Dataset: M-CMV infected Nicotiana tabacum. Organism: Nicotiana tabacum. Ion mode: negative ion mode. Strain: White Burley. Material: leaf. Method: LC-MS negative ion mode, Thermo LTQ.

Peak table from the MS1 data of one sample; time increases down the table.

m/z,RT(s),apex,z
763.7,333,7.2e3,-
367.6,333,7.0e3,-
675.4,333,1.5e5,1
697.5,333,1.5e4,1
847.4,333,1.4e4,-
396.5,333,1.4e4,-
819.7,333,8.6e3,1
397.4,333,7.0e3,-
968.5,333,4.8e3,-
255.3,334,1.3e6,1
473.4,334,4.2e5,1
534.8,334,7.1e4,1
511.1,334,3.8e4,-
741.7,334,1.1e4,1
301.3,334,9.2e3,-
804.6,334,8.5e3,1
533.8,334,8.5e3,-
601.2,334,6.3e3,1
918.5,334,5.2e3,-
406.6,334,4.7e3,-
509.4,334,2.3e4,-
767.7,334,5.3e3,-
700.8,334,4.7e3,-
831.0,334,5.0e3,-
843.7,335,6.6e3,-
352.5,335,5.7e3,-
513.2,335,9.3e4,1
942.5,335,7.9e3,-
476.5,335,7.0e3,-
495.5,335,7.0e3,1
423.5,335,4.7e3,1
281.4,336,4.4e5,1
953.5,336,1.4e4,1
254.6,336,1.1e4,-
845.8,336,6.4e3,-
844.7,336,5.9e3,-
489.4,336,7.0e3,-
687.7,336,5.4e3,-
591.8,336,5.0e3,-
884.7,337,7.6e3,-
578.3,337,4.5e3,-
839.7,337,5.8e4,1
859.1,337,7.6e3,-
347.4,338,3.2e4,1
677.4,338,2.5e4,1
847.3,338,1.6e4,-
740.7,338,5.0e3,-
302.6,338,2.1e4,1
299.4,338,1.1e4,-
301.5,338,5.9e3,-
513.3,338,6.3e4,1
848.4,338,1.4e4,1
727.6,338,8.5e3,1
952.8,338,6.4e3,-
845.4,338,5.2e3,-
941.6,339,1.5e4,-
476.5,339,8.7e3,1
269.4,339,4.2e4,1
349.2,339,1.3e4,1
791.7,339,1.2e4,-
875.7,339,7.0e3,-
858.8,339,5.5e3,-
219.3,340,7.5e4,1
485.6,340,1.8e4,1
861.3,340,1.8e4,-
336.5,340,7.5e4,1
940.6,340,3.9e4,-
412.0,340,2.8e4,1
645.8,340,2.0e4,-
862.3,340,2.0e4,1
380.0,340,1.3e4,1
743.6,340,1.1e4,1
398.1,340,8.9e3,-
685.6,340,8.1e3,1
829.5,340,6.6e3,1
677.4,341,1.2e4,1
922.7,341,8.6e3,-
860.6,341,8.2e3,-
792.7,341,6.3e3,-
411.2,341,7.6e3,-
937.6,341,2.3e5,1
499.5,341,3.8e4,1
594.1,341,1.0e4,1
183.2,341,7.4e3,-
397.8,341,7.1e3,-
846.7,341,6.7e3,-
773.4,342,7.9e4,1
745.7,342,3.3e4,1
923.4,342,2.9e4,1
333.5,342,1.8e4,-
646.8,342,9.3e3,-
511.6,342,4.9e3,-
936.9,342,4.9e4,-
373.4,342,7.6e3,-
831.0,342,5.8e3,-
772.8,344,1.2e4,-
525.5,344,1.0e4,1
295.5,344,5.3e3,-
636.6,344,4.7e4,-
711.0,344,2.3e4,1
